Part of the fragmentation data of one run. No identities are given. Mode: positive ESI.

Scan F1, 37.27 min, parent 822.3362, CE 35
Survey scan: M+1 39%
340.270 ... 20 / 578.302 ... 20 / 660.252 ... 100 / 664.747 ... 29 / 692.429 ... 47 / 693.114 ... 20 / 713.850 ... 63 / 715.172 ... 79 / 772.730 ... 28 / 803.747 ... 49

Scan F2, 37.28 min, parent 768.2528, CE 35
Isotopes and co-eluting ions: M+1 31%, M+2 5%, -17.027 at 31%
231.096 ... 33 / 375.038 ... 28 / 391.041 ... 25 / 392.956 ... 100 / 394.013 ... 26 / 408.832 ... 21 / 410.249 ... 56 / 411.108 ... 100 / 412.101 ... 43 / 751.416 ... 23

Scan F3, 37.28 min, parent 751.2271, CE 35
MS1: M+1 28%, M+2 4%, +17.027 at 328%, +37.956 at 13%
499.222 ... 42 / 588.611 ... 47 / 589.449 ... 56 / 604.542 ... 31 / 700.792 ... 44 / 705.529 ... 34 / 722.559 ... 32 / 724.824 ... 72 / 732.345 ... 38 / 733.176 ... 100

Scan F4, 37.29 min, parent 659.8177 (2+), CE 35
458.437 ... 100 / 459.417 ... 14 / 509.125 ... 22 / 559.058 ... 16 / 564.418 ... 12 / 573.584 ... 18 / 702.566 ... 14 / 831.622 ... 27 / 861.446 ... 60 / 862.469 ... 14

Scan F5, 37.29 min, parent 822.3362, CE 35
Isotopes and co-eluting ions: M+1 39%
421.403 ... 44 / 582.459 ... 88 / 643.348 ... 54 / 647.392 ... 100 / 709.319 ... 61 / 726.573 ... 39 / 742.190 ... 63 / 791.170 ... 48 / 804.990 ... 75 / 811.523 ... 78

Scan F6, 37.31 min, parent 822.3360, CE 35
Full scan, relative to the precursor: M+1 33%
642.794 ... 29 / 661.077 ... 48 / 676.638 ... 28 / 683.487 ... 26 / 742.676 ... 36 / 745.338 ... 25 / 765.972 ... 100 / 771.712 ... 39 / 774.563 ... 72 / 805.208 ... 35

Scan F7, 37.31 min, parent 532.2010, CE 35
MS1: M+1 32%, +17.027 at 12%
263.167 ... 56 / 294.905 ... 18 / 352.276 ... 20 / 370.241 ... 100 / 385.302 ... 21 / 399.928 ... 29 / 403.192 ... 33 / 492.168 ... 17 / 514.262 ... 44 / 523.328 ... 15

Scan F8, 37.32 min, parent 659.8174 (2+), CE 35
458.424 ... 100 / 459.407 ... 14 / 508.887 ... 15 / 559.038 ... 17 / 564.576 ... 17 / 573.443 ... 18 / 702.534 ... 12 / 831.610 ... 35 / 861.419 ... 67 / 862.545 ... 17

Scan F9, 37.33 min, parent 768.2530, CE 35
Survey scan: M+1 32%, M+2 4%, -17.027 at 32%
231.085 ... 36 / 374.953 ... 38 / 375.926 ... 27 / 392.988 ... 100 / 394.054 ... 28 / 408.888 ... 25 / 410.216 ... 43 / 410.992 ... 100 / 411.949 ... 40 / 589.817 ... 26

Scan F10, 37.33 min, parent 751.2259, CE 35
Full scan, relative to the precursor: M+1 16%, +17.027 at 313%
501.388 ... 60 / 505.949 ... 39 / 540.887 ... 70 / 589.315 ... 69 / 679.905 ... 61 / 707.372 ... 54 / 728.900 ... 62 / 732.558 ... 100 / 733.522 ... 62 / 736.989 ... 64

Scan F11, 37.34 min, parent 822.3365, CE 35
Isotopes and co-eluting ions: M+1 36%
582.204 ... 81 / 648.638 ... 30 / 667.541 ... 35 / 671.824 ... 45 / 760.352 ... 45 / 765.778 ... 27 / 780.115 ... 92 / 781.222 ... 33 / 805.050 ... 100 / 805.661 ... 84

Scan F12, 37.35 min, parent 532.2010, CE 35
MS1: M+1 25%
262.991 ... 54 / 352.411 ... 34 / 367.107 ... 53 / 370.194 ... 100 / 385.106 ... 33 / 403.289 ... 43 / 445.459 ... 27 / 496.209 ... 24 / 514.112 ... 96 / 523.002 ... 33

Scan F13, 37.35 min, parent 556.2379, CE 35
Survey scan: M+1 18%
234.089 ... 26 / 290.313 ... 16 / 305.290 ... 100 / 323.215 ... 23 / 341.008 ... 49 / 426.994 ... 22 / 520.468 ... 22 / 521.132 ... 92 / 537.432 ... 37 / 538.353 ... 40

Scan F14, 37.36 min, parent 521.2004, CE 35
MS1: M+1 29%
161.072 ... 34 / 163.078 ... 17 / 273.149 ... 14 / 311.157 ... 32 / 323.172 ... 31 / 341.191 ... 32 / 359.311 ... 18 / 381.234 ... 16 / 485.059 ... 19 / 503.133 ... 100

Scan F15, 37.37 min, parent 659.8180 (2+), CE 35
458.397 ... 100 / 459.528 ... 15 / 508.931 ... 16 / 559.148 ... 25 / 564.550 ... 9 / 573.378 ... 15 / 702.478 ... 11 / 831.529 ... 34 / 861.497 ... 60 / 862.521 ... 17

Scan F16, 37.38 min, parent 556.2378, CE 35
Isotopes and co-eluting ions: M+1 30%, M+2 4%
234.204 ... 18 / 305.343 ... 65 / 306.345 ... 16 / 323.108 ... 21 / 341.045 ... 55 / 358.863 ... 22 / 520.183 ... 21 / 521.090 ... 100 / 537.470 ... 44 / 538.444 ... 25

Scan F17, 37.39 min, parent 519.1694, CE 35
253.138 ... 63 / 271.078 ... 21 / 307.061 ... 18 / 339.195 ... 15 / 365.318 ... 15 / 387.331 ... 50 / 398.326 ... 21 / 483.245 ... 40 / 500.491 ... 25 / 501.296 ... 100

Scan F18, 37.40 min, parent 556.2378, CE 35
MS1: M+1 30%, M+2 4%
305.372 ... 13 / 306.307 ... 12 / 341.195 ... 33 / 342.142 ... 20 / 381.175 ... 100 / 520.302 ... 12 / 521.037 ... 28 / 522.081 ... 65 / 538.478 ... 20 / 539.440 ... 30

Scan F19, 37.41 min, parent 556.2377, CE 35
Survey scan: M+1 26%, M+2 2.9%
234.160 ... 17 / 235.145 ... 12 / 305.292 ... 40 / 311.234 ... 14 / 323.207 ... 16 / 341.121 ... 41 / 358.966 ... 23 / 520.262 ... 37 / 521.047 ... 100 / 537.382 ... 22

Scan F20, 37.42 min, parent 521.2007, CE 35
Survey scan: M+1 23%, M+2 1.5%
161.033 ... 53 / 163.050 ... 55 / 279.237 ... 19 / 311.301 ... 69 / 323.221 ... 83 / 341.237 ... 52 / 359.129 ... 47 / 484.876 ... 22 / 502.423 ... 47 / 503.375 ... 100

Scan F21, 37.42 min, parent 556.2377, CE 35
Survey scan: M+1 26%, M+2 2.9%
306.210 ... 21 / 341.133 ... 40 / 342.144 ... 39 / 380.653 ... 22 / 381.254 ... 100 / 520.316 ... 37 / 521.122 ... 73 / 522.119 ... 62 / 538.358 ... 32 / 539.367 ... 29

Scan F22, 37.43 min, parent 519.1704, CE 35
234.980 ... 17 / 253.041 ... 54 / 271.154 ... 37 / 307.037 ... 18 / 387.324 ... 57 / 398.292 ... 18 / 473.324 ... 22 / 489.361 ... 17 / 501.389 ... 100 / 510.329 ... 19

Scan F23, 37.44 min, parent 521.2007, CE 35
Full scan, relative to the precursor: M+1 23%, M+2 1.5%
163.175 ... 53 / 180.876 ... 27 / 223.090 ... 23 / 273.295 ... 15 / 324.122 ... 25 / 325.164 ... 19 / 342.001 ... 39 / 342.946 ... 100 / 504.286 ... 64 / 513.050 ... 31

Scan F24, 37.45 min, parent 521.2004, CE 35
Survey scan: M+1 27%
163.149 ... 39 / 180.891 ... 41 / 223.101 ... 15 / 325.284 ... 21 / 342.338 ... 55 / 343.057 ... 100 / 360.060 ... 22 / 476.327 ... 22 / 503.579 ... 60 / 504.423 ... 67

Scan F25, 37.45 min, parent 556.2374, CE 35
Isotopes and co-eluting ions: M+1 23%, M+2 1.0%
323.209 ... 16 / 341.092 ... 39 / 342.212 ... 17 / 358.999 ... 15 / 381.271 ... 100 / 520.426 ... 13 / 521.116 ... 93 / 522.142 ... 53 / 538.355 ... 23 / 539.426 ... 20

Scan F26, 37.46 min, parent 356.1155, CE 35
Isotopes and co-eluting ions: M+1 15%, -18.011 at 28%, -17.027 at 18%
320.121 ... 20 / 338.039 ... 100

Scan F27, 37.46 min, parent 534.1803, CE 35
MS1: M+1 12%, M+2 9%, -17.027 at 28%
160.913 ... 62 / 203.070 ... 17 / 319.133 ... 33 / 321.026 ... 39 / 337.069 ... 31 / 339.009 ... 49 / 340.342 ... 16 / 340.990 ... 79 / 516.054 ... 14 / 516.787 ... 100

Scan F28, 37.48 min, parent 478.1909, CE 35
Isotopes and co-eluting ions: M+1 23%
144.936 ... 10 / 162.963 ... 23 / 284.862 ... 12 / 303.151 ... 5 / 320.284 ... 10 / 320.998 ... 100 / 338.399 ... 18 / 339.081 ... 55 / 356.220 ... 5 / 460.319 ... 15

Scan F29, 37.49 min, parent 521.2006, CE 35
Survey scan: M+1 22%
163.027 ... 34 / 181.046 ... 34 / 223.197 ... 39 / 274.154 ... 21 / 316.241 ... 25 / 324.293 ... 23 / 343.155 ... 85 / 486.374 ... 38 / 503.339 ... 68 / 504.246 ... 100

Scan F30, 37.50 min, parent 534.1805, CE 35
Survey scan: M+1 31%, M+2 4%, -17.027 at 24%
160.984 ... 55 / 203.098 ... 15 / 319.148 ... 20 / 321.250 ... 20 / 337.194 ... 29 / 338.815 ... 37 / 340.296 ... 14 / 341.010 ... 69 / 515.801 ... 24 / 516.744 ... 100

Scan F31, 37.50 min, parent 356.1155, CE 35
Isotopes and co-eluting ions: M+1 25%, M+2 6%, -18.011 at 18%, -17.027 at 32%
320.111 ... 20 / 321.129 ... 4 / 338.007 ... 100

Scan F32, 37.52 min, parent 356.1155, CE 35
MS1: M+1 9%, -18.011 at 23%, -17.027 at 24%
320.121 ... 19 / 338.025 ... 100 / 338.989 ... 3

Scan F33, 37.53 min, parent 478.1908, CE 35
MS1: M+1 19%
144.860 ... 11 / 162.931 ... 26 / 285.059 ... 12 / 302.287 ... 6 / 303.157 ... 8 / 319.850 ... 9 / 320.854 ... 100 / 338.332 ... 15 / 338.955 ... 60 / 460.355 ... 12

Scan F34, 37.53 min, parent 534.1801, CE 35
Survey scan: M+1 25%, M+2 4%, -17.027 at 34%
161.041 ... 63 / 202.981 ... 13 / 319.190 ... 31 / 321.132 ... 19 / 336.992 ... 30 / 338.991 ... 39 / 340.781 ... 100 / 354.690 ... 13 / 498.303 ... 12 / 516.556 ... 95

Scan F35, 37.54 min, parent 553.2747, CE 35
177.034 ... 10 / 234.098 ... 100 / 303.277 ... 87 / 363.243 ... 6 / 507.395 ... 49

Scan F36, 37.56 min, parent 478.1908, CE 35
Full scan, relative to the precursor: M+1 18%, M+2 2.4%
144.979 ... 9 / 162.966 ... 26 / 284.808 ... 14 / 302.946 ... 8 / 320.311 ... 35 / 321.040 ... 100 / 338.308 ... 11 / 339.023 ... 64 / 356.265 ... 5 / 460.374 ... 11

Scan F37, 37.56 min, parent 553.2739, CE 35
176.963 ... 9 / 234.119 ... 100 / 303.226 ... 86 / 363.320 ... 4 / 507.354 ... 49

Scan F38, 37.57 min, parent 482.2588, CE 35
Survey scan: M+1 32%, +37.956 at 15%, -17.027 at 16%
285.126 ... 18 / 307.249 ... 14 / 333.112 ... 24 / 420.314 ... 15 / 446.352 ... 29 / 448.770 ... 15 / 463.777 ... 72 / 464.412 ... 100 / 465.324 ... 16 / 467.534 ... 13

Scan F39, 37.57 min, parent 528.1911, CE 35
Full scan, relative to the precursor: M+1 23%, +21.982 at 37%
230.944 ... 19 / 248.740 ... 29 / 260.829 ... 4 / 366.347 ... 4 / 389.063 ... 32 / 406.280 ... 14 / 407.000 ... 66 / 424.157 ... 14 / 424.926 ... 100 / 460.132 ... 17

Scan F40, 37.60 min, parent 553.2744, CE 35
177.008 ... 10 / 234.103 ... 100 / 303.199 ... 79 / 363.290 ... 4 / 507.301 ... 48

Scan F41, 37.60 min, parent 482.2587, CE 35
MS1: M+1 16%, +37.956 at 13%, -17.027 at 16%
307.141 ... 14 / 320.185 ... 7 / 360.799 ... 9 / 436.375 ... 9 / 446.314 ... 15 / 463.337 ... 23 / 464.361 ... 100 / 465.218 ... 18 / 473.111 ... 9 / 474.024 ... 13

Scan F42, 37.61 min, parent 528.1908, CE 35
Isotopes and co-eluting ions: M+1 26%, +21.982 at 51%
231.073 ... 18 / 248.292 ... 4 / 249.039 ... 21 / 303.020 ... 5 / 365.223 ... 4 / 389.078 ... 30 / 406.377 ... 19 / 407.170 ... 46 / 424.847 ... 100 / 460.160 ... 9

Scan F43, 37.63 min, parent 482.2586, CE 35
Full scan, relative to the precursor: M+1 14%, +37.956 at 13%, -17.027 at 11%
303.195 ... 21 / 307.204 ... 38 / 320.123 ... 34 / 333.101 ... 18 / 384.228 ... 16 / 412.421 ... 24 / 446.344 ... 26 / 461.921 ... 16 / 464.378 ... 100 / 472.862 ... 21

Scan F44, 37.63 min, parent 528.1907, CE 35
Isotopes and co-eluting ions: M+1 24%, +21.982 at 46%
231.077 ... 15 / 248.891 ... 20 / 260.745 ... 4 / 316.802 ... 4 / 366.258 ... 5 / 389.047 ... 28 / 406.275 ... 7 / 407.019 ... 62 / 424.876 ... 100 / 460.158 ... 6

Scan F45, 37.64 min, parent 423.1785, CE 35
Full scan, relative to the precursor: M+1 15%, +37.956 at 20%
293.141 ... 100 / 405.377 ... 29 / 413.710 ... 4

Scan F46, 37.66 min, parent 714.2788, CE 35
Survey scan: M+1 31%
210.995 ... 100 / 325.076 ... 39 / 430.120 ... 25 / 455.244 ... 31 / 486.531 ... 35 / 635.965 ... 23 / 640.849 ... 28 / 696.539 ... 60 / 699.651 ... 50 / 704.540 ... 42

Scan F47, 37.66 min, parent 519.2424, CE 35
307.069 ... 31 / 343.244 ... 37 / 357.227 ... 32 / 365.174 ... 36 / 387.223 ... 25 / 396.305 ... 19 / 431.202 ... 25 / 473.698 ... 24 / 500.260 ... 20 / 501.220 ... 100

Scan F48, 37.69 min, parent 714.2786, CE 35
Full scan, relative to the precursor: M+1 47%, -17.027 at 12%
211.171 ... 100 / 324.959 ... 54 / 455.350 ... 25 / 580.834 ... 22 / 585.342 ... 32 / 637.458 ... 61 / 647.842 ... 25 / 665.968 ... 35 / 696.141 ... 76 / 704.157 ... 47

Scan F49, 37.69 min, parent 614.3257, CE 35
443.334 ... 59 / 482.152 ... 44 / 521.085 ... 37 / 527.395 ... 46 / 552.437 ... 49 / 569.589 ... 100 / 594.391 ... 38 / 595.374 ... 44 / 596.043 ... 61 / 598.041 ... 42

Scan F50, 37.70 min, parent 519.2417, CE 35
307.048 ... 24 / 308.323 ... 12 / 309.274 ... 16 / 311.847 ... 11 / 387.205 ... 13 / 429.060 ... 19 / 483.309 ... 10 / 501.179 ... 100 / 502.167 ... 12 / 510.214 ... 15

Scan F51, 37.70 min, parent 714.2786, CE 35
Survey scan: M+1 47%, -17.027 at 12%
211.087 ... 100 / 325.001 ... 62 / 436.404 ... 45 / 487.045 ... 33 / 570.779 ... 27 / 599.579 ... 24 / 643.575 ... 75 / 679.319 ... 62 / 693.368 ... 46 / 697.259 ... 95

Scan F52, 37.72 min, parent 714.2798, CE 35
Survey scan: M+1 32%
211.053 ... 100 / 324.989 ... 94 / 580.443 ... 29 / 623.733 ... 40 / 677.825 ... 33 / 684.679 ... 34 / 688.497 ... 41 / 696.464 ... 70 / 698.136 ... 44 / 698.891 ... 31

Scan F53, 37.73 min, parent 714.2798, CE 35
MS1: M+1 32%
211.061 ... 100 / 324.965 ... 94 / 486.790 ... 44 / 534.494 ... 46 / 538.654 ... 27 / 629.489 ... 59 / 652.295 ... 45 / 659.371 ... 21 / 679.614 ... 27 / 697.596 ... 44

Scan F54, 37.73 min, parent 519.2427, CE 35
306.878 ... 12 / 339.127 ... 13 / 341.347 ... 33 / 343.314 ... 19 / 365.078 ... 13 / 380.283 ... 19 / 429.076 ... 16 / 500.315 ... 31 / 501.352 ... 100 / 502.860 ... 13

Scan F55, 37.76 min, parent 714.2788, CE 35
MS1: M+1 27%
211.052 ... 100 / 212.030 ... 11 / 325.011 ... 47 / 470.841 ... 11 / 488.189 ... 12 / 634.329 ... 20 / 670.477 ... 16 / 671.520 ... 12 / 696.859 ... 36 / 697.701 ... 12

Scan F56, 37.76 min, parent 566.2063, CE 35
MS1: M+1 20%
179.038 ... 23 / 211.027 ... 100 / 271.113 ... 6 / 320.844 ... 11 / 337.228 ... 13 / 354.995 ... 7 / 491.012 ... 5 / 504.176 ... 5 / 547.365 ... 12 / 548.407 ... 19

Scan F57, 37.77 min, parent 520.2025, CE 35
161.066 ... 100 / 203.046 ... 12 / 305.188 ... 7 / 322.822 ... 22 / 325.036 ... 32 / 341.277 ... 9 / 485.148 ... 10 / 501.329 ... 8 / 502.313 ... 34 / 511.038 ... 8

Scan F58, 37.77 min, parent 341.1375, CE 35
137.054 ... 22 / 175.005 ... 6 / 187.111 ... 11 / 189.092 ... 6 / 217.149 ... 11 / 271.184 ... 12 / 291.148 ... 20 / 309.292 ... 13 / 311.151 ... 30 / 323.159 ... 100

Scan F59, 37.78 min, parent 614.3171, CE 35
309.318 ... 29 / 407.205 ... 26 / 436.184 ... 35 / 443.429 ... 35 / 452.039 ... 24 / 482.283 ... 25 / 527.220 ... 36 / 569.398 ... 34 / 595.690 ... 71 / 596.571 ... 100

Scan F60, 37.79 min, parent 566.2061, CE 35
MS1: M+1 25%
170.078 ... 6 / 179.116 ... 25 / 211.012 ... 100 / 320.851 ... 8 / 337.231 ... 7 / 338.852 ... 7 / 355.378 ... 7 / 530.527 ... 6 / 547.509 ... 12 / 548.346 ... 10

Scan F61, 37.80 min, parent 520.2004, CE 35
160.971 ... 100 / 203.051 ... 10 / 288.949 ... 7 / 322.235 ... 7 / 322.958 ... 13 / 325.132 ... 37 / 340.730 ... 24 / 358.308 ... 7 / 484.405 ... 7 / 502.334 ... 17

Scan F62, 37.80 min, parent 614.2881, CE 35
443.343 ... 60 / 451.875 ... 35 / 464.414 ... 33 / 481.333 ... 45 / 484.308 ... 71 / 498.491 ... 37 / 569.296 ... 67 / 595.240 ... 36 / 596.231 ... 100 / 596.849 ... 33

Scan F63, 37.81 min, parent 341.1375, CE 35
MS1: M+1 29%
136.929 ... 24 / 175.060 ... 7 / 187.046 ... 12 / 189.068 ... 5 / 217.142 ... 13 / 271.190 ... 14 / 291.122 ... 23 / 309.322 ... 11 / 311.306 ... 32 / 323.240 ... 100

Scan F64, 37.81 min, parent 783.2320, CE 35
554.248 ... 27 / 621.401 ... 88 / 653.306 ... 34 / 667.920 ... 27 / 695.686 ... 61 / 697.293 ... 100 / 708.129 ... 35 / 739.709 ... 57 / 764.494 ... 86 / 765.212 ... 50

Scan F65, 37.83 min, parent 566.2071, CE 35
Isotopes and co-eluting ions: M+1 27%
170.019 ... 6 / 179.098 ... 19 / 211.021 ... 100 / 320.347 ... 4 / 321.039 ... 10 / 337.132 ... 11 / 338.869 ... 5 / 355.044 ... 5 / 547.571 ... 8 / 548.381 ... 11

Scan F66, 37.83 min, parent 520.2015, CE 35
160.990 ... 100 / 163.010 ... 8 / 203.097 ... 10 / 288.799 ... 8 / 322.900 ... 17 / 325.039 ... 39 / 340.746 ... 25 / 484.767 ... 18 / 501.273 ... 16 / 502.360 ... 20

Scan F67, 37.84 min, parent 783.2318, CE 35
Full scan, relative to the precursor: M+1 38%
543.165 ... 31 / 589.269 ... 28 / 613.017 ... 29 / 620.389 ... 100 / 634.251 ... 35 / 672.263 ... 83 / 697.423 ... 33 / 700.944 ... 79 / 766.136 ... 31 / 767.296 ... 45

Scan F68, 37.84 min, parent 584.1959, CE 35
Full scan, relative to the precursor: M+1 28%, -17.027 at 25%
323.239 ... 5 / 341.191 ... 7 / 387.211 ... 6 / 405.100 ... 100 / 521.023 ... 5 / 565.341 ... 5 / 566.373 ... 5

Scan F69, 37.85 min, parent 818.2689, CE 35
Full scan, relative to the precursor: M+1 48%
379.160 ... 53 / 559.212 ... 100 / 621.336 ... 51 / 685.567 ... 48 / 735.167 ... 70 / 751.275 ... 73 / 759.459 ... 51 / 782.601 ... 63 / 797.868 ... 84 / 800.251 ... 81

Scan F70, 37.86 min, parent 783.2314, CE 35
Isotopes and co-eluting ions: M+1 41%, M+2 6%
284.247 ... 18 / 374.227 ... 20 / 432.268 ... 22 / 502.200 ... 20 / 525.353 ... 17 / 603.445 ... 16 / 619.975 ... 17 / 620.700 ... 33 / 697.257 ... 100 / 718.236 ... 16

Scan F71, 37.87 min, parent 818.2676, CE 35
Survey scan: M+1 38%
405.343 ... 38 / 407.372 ... 40 / 604.898 ... 37 / 686.189 ... 67 / 698.548 ... 31 / 770.259 ... 35 / 783.113 ... 94 / 792.702 ... 72 / 799.491 ... 69 / 800.807 ... 100

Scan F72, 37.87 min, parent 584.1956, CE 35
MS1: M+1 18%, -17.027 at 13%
174.983 ... 4 / 311.088 ... 4 / 323.078 ... 7 / 340.974 ... 10 / 386.962 ... 4 / 404.651 ... 6 / 405.257 ... 100 / 502.908 ... 4 / 565.302 ... 3 / 566.362 ... 6

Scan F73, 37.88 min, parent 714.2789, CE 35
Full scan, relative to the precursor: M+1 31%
211.136 ... 80 / 325.037 ... 37 / 326.028 ... 56 / 368.284 ... 47 / 513.784 ... 56 / 554.398 ... 33 / 635.155 ... 79 / 674.704 ... 44 / 698.669 ... 66 / 704.889 ... 100

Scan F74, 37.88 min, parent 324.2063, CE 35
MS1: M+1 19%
212.093 ... 4 / 268.159 ... 100

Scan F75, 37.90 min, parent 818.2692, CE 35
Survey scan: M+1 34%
474.469 ... 45 / 541.419 ... 34 / 573.194 ... 52 / 589.476 ... 30 / 671.366 ... 32 / 734.975 ... 29 / 782.167 ... 28 / 783.145 ... 56 / 799.490 ... 89 / 800.571 ... 100

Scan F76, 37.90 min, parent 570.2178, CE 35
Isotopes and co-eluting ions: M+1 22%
249.079 ... 12 / 271.223 ... 9 / 355.220 ... 32 / 372.910 ... 100 / 441.303 ... 12 / 501.060 ... 8 / 536.874 ... 9 / 551.159 ... 10 / 552.425 ... 30 / 560.549 ... 8

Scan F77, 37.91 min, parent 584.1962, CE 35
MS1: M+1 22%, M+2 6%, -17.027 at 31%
311.282 ... 8 / 323.288 ... 6 / 341.141 ... 8 / 387.115 ... 4 / 405.092 ... 100 / 497.523 ... 6 / 566.357 ... 12

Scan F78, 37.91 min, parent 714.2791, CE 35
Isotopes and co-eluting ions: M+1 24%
211.102 ... 96 / 326.122 ... 68 / 506.488 ... 57 / 554.643 ... 90 / 619.766 ... 88 / 626.280 ... 49 / 653.949 ... 46 / 683.145 ... 49 / 685.386 ... 43 / 698.073 ... 100

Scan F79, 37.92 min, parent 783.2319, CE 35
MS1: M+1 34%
375.423 ... 64 / 393.416 ... 75 / 411.232 ... 100 / 497.579 ... 56 / 557.728 ... 76 / 621.269 ... 90 / 687.461 ... 70 / 726.978 ... 42 / 766.556 ... 38 / 768.557 ... 49

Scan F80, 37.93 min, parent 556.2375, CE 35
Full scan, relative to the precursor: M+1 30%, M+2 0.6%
305.364 ... 16 / 311.203 ... 9 / 323.244 ... 26 / 341.217 ... 99 / 358.948 ... 24 / 503.109 ... 23 / 520.278 ... 8 / 520.983 ... 100 / 537.482 ... 10 / 538.257 ... 10

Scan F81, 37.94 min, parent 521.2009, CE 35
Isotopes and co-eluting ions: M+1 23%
161.065 ... 73 / 162.034 ... 27 / 273.180 ... 73 / 311.095 ... 22 / 323.204 ... 55 / 341.090 ... 46 / 345.346 ... 27 / 359.029 ... 49 / 502.544 ... 47 / 503.359 ... 100

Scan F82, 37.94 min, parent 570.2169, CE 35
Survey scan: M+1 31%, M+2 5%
231.119 ... 7 / 271.052 ... 8 / 322.960 ... 7 / 342.992 ... 8 / 355.306 ... 22 / 372.989 ... 100 / 441.136 ... 7 / 534.135 ... 9 / 551.295 ... 11 / 552.377 ... 19

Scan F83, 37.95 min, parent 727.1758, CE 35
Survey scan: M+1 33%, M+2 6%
271.092 ... 21 / 302.163 ... 3 / 317.125 ... 100 / 359.166 ... 9 / 433.235 ... 40 / 479.146 ... 81 / 547.248 ... 8 / 565.228 ... 22 / 595.239 ... 39

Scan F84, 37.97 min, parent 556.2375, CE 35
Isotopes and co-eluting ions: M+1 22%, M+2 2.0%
305.187 ... 13 / 311.211 ... 10 / 323.216 ... 27 / 341.089 ... 100 / 358.916 ... 20 / 503.354 ... 14 / 520.352 ... 20 / 520.988 ... 89 / 537.395 ... 6 / 538.417 ... 4

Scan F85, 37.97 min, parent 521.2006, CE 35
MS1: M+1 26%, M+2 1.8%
160.927 ... 68 / 273.124 ... 67 / 311.227 ... 30 / 315.194 ... 32 / 323.152 ... 29 / 325.039 ... 33 / 341.111 ... 54 / 359.282 ... 42 / 503.226 ... 100 / 512.167 ... 44

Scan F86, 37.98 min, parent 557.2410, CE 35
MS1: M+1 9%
323.153 ... 19 / 336.811 ... 11 / 341.137 ... 100 / 342.224 ... 42 / 358.914 ... 22 / 503.044 ... 23 / 520.416 ... 22 / 521.028 ... 78 / 521.985 ... 38 / 538.466 ... 15

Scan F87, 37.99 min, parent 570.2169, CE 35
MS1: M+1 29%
230.976 ... 6 / 249.077 ... 8 / 337.326 ... 6 / 343.184 ... 14 / 355.259 ... 28 / 373.012 ... 100 / 441.313 ... 7 / 524.019 ... 7 / 551.204 ... 10 / 552.184 ... 8

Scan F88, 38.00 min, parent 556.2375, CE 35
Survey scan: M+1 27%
305.345 ... 18 / 311.259 ... 12 / 323.229 ... 25 / 341.206 ... 89 / 358.965 ... 22 / 503.352 ... 23 / 520.246 ... 21 / 521.019 ... 100 / 537.478 ... 13 / 538.482 ... 7

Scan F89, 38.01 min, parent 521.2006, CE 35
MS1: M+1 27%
161.037 ... 33 / 162.961 ... 14 / 273.161 ... 70 / 297.150 ... 14 / 315.259 ... 41 / 338.975 ... 19 / 341.203 ... 43 / 359.162 ... 37 / 485.218 ... 30 / 503.303 ... 100

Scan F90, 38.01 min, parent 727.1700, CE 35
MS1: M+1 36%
271.136 ... 5 / 317.192 ... 100 / 359.153 ... 8 / 433.201 ... 9 / 479.123 ... 66 / 547.194 ... 7 / 565.202 ... 18 / 595.220 ... 9

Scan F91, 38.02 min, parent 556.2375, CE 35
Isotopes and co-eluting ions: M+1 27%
323.217 ... 19 / 341.136 ... 100 / 342.225 ... 53 / 358.976 ... 15 / 503.266 ... 19 / 520.366 ... 24 / 520.986 ... 59 / 521.895 ... 53 / 538.317 ... 14 / 539.488 ... 15

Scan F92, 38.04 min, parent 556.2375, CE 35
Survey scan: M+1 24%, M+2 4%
323.238 ... 22 / 324.202 ... 14 / 341.084 ... 100 / 342.081 ... 44 / 358.884 ... 23 / 359.959 ... 15 / 503.350 ... 12 / 520.927 ... 95 / 522.099 ... 36 / 538.297 ... 24

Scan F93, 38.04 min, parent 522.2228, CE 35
162.979 ... 7 / 181.040 ... 20 / 223.144 ... 11 / 273.063 ... 6 / 325.157 ... 6 / 342.325 ... 32 / 342.978 ... 100 / 503.543 ... 15 / 504.439 ... 22 / 512.307 ... 4

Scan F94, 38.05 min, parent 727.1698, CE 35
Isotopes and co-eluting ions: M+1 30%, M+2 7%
271.218 ... 4 / 317.126 ... 100 / 318.142 ... 12 / 359.204 ... 7 / 433.222 ... 8 / 479.138 ... 66 / 480.171 ... 12 / 547.235 ... 7 / 565.134 ... 20 / 595.176 ... 7

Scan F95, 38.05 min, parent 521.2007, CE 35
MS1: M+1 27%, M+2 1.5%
162.099 ... 6 / 180.865 ... 35 / 273.012 ... 8 / 274.236 ... 8 / 325.222 ... 8 / 342.310 ... 39 / 343.035 ... 100 / 460.264 ... 6 / 503.347 ... 15 / 504.348 ... 26

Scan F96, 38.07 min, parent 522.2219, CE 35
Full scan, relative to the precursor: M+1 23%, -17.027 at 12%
163.018 ... 7 / 180.931 ... 31 / 223.096 ... 9 / 273.085 ... 6 / 274.155 ... 8 / 324.845 ... 11 / 342.307 ... 36 / 343.014 ... 100 / 503.408 ... 7 / 504.282 ... 17

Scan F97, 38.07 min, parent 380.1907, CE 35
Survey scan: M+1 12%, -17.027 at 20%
123.153 ... 22 / 155.095 ... 52 / 200.218 ... 20 / 200.958 ... 64 / 243.099 ... 43 / 244.070 ... 89 / 245.147 ... 100 / 305.277 ... 37 / 361.259 ... 41 / 362.366 ... 76

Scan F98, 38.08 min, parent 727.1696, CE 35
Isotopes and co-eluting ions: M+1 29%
317.123 ... 100 / 318.220 ... 15 / 359.146 ... 8 / 433.185 ... 7 / 479.138 ... 61 / 480.251 ... 17 / 547.182 ... 6 / 565.096 ... 19 / 566.184 ... 4 / 595.248 ... 7

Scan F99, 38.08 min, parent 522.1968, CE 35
153.048 ... 4 / 180.891 ... 22 / 223.000 ... 6 / 273.131 ... 6 / 325.120 ... 6 / 342.825 ... 100 / 359.249 ... 7 / 503.151 ... 9 / 504.135 ... 14 / 504.940 ... 9

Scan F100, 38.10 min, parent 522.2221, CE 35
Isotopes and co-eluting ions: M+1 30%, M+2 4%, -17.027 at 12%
163.131 ... 6 / 180.813 ... 18 / 223.000 ... 6 / 273.081 ... 7 / 274.126 ... 9 / 325.126 ... 6 / 342.266 ... 15 / 342.901 ... 100 / 503.274 ... 9 / 504.292 ... 14

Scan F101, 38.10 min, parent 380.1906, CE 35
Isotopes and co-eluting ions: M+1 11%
123.023 ... 19 / 155.102 ... 36 / 183.093 ... 16 / 200.953 ... 62 / 243.065 ... 57 / 244.132 ... 78 / 245.128 ... 100 / 246.163 ... 27 / 305.303 ... 23 / 361.234 ... 38

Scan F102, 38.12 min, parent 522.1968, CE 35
180.958 ... 20 / 223.087 ... 6 / 273.164 ... 14 / 274.121 ... 6 / 342.783 ... 100 / 345.273 ... 9 / 485.553 ... 9 / 503.273 ... 15 / 504.218 ... 13 / 504.983 ... 13

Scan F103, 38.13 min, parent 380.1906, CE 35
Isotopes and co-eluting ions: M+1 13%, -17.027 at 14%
155.061 ... 22 / 201.093 ... 19 / 243.101 ... 66 / 244.105 ... 79 / 245.094 ... 100 / 246.104 ... 14 / 305.272 ... 18 / 361.226 ... 43 / 362.334 ... 26 / 363.034 ... 10

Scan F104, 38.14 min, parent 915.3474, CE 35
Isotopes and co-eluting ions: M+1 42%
489.369 ... 99 / 646.539 ... 37 / 650.673 ... 53 / 695.454 ... 40 / 728.574 ... 31 / 739.301 ... 55 / 753.140 ... 40 / 894.784 ... 42 / 896.999 ... 52 / 897.692 ... 100

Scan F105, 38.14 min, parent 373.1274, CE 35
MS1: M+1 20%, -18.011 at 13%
210.168 ... 16 / 218.940 ... 12 / 298.276 ... 7 / 311.179 ... 8 / 313.334 ... 16 / 323.197 ... 9 / 325.243 ... 10 / 328.261 ... 5 / 343.151 ... 40 / 355.218 ... 100

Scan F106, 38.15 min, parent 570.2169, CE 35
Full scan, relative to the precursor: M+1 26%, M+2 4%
355.178 ... 13 / 356.102 ... 15 / 373.006 ... 36 / 374.048 ... 52 / 379.314 ... 14 / 395.322 ... 100 / 409.071 ... 14 / 456.271 ... 13 / 552.328 ... 13 / 553.302 ... 26

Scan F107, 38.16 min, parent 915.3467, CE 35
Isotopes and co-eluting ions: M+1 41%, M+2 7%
540.296 ... 21 / 706.313 ... 38 / 711.586 ... 28 / 767.216 ... 50 / 809.192 ... 100 / 828.052 ... 36 / 843.652 ... 49 / 882.855 ... 24 / 896.401 ... 31 / 897.519 ... 62

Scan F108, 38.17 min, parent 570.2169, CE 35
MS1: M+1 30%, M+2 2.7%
219.073 ... 9 / 355.094 ... 16 / 356.044 ... 8 / 373.071 ... 60 / 374.105 ... 46 / 379.394 ... 14 / 395.322 ... 100 / 456.370 ... 17 / 553.273 ... 18 / 561.485 ... 11

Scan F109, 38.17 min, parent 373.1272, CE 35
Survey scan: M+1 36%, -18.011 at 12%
205.082 ... 11 / 312.081 ... 9 / 313.128 ... 12 / 325.201 ... 8 / 326.987 ... 13 / 329.065 ... 11 / 343.134 ... 47 / 354.252 ... 37 / 355.169 ... 100 / 355.790 ... 15

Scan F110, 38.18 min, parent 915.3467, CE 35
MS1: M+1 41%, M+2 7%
379.321 ... 41 / 470.489 ... 37 / 716.372 ... 48 / 743.643 ... 48 / 775.066 ... 38 / 840.579 ... 37 / 872.395 ... 60 / 874.069 ... 69 / 879.434 ... 49 / 898.641 ... 100

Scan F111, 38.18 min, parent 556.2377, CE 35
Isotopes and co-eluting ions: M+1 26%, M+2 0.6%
249.258 ... 19 / 354.087 ... 14 / 393.198 ... 12 / 396.103 ... 100 / 429.170 ... 15 / 513.919 ... 12 / 521.833 ... 19 / 522.894 ... 18 / 534.288 ... 17 / 540.109 ... 23

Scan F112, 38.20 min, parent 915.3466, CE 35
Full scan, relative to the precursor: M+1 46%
412.026 ... 14 / 499.357 ... 20 / 753.421 ... 23 / 783.435 ... 19 / 808.994 ... 18 / 847.077 ... 17 / 853.751 ... 18 / 856.892 ... 33 / 870.455 ... 20 / 896.663 ... 100

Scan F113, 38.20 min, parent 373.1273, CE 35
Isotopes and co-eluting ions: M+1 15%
219.111 ... 17 / 299.181 ... 8 / 311.345 ... 8 / 313.302 ... 19 / 323.373 ... 10 / 325.259 ... 18 / 327.141 ... 12 / 343.217 ... 46 / 355.252 ... 100 / 364.321 ... 12

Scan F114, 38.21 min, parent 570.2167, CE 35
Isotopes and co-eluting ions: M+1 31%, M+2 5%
219.062 ... 27 / 355.129 ... 38 / 356.114 ... 32 / 373.065 ... 100 / 374.084 ... 41 / 379.299 ... 61 / 395.261 ... 75 / 438.268 ... 17 / 456.401 ... 29 / 553.219 ... 41

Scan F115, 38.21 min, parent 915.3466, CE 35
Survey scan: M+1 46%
496.284 ... 33 / 570.958 ... 34 / 668.021 ... 38 / 703.253 ... 30 / 754.319 ... 38 / 776.346 ... 51 / 795.553 ... 44 / 880.522 ... 100 / 897.669 ... 65 / 898.734 ... 46

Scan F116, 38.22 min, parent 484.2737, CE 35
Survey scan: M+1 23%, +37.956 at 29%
244.091 ... 8 / 320.228 ... 7 / 322.262 ... 7 / 337.234 ... 54 / 377.262 ... 8 / 391.144 ... 17 / 449.256 ... 17 / 466.325 ... 100 / 467.204 ... 22 / 475.777 ... 8

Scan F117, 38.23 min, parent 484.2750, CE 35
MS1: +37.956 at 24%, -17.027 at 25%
337.122 ... 48 / 355.104 ... 10 / 377.235 ... 7 / 391.171 ... 12 / 426.215 ... 9 / 439.128 ... 6 / 448.451 ... 5 / 465.430 ... 45 / 466.246 ... 100 / 467.199 ... 9

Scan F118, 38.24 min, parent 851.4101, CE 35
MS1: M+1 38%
342.100 ... 7 / 377.320 ... 10 / 455.369 ... 49 / 497.301 ... 20 / 551.297 ... 14 / 587.342 ... 100 / 629.407 ... 38 / 719.388 ... 97 / 761.487 ... 33 / 833.374 ... 11

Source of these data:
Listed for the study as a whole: Petroselinum crispum, blank sample
MS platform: LTQ-FT (Thermo Fisher Scientific)
Sample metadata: tissue: root; organism: Petroselinum crispum; cultivar: Paramount; treatment: cultivation shelf grown
Study: LC-MS analysis of parsley
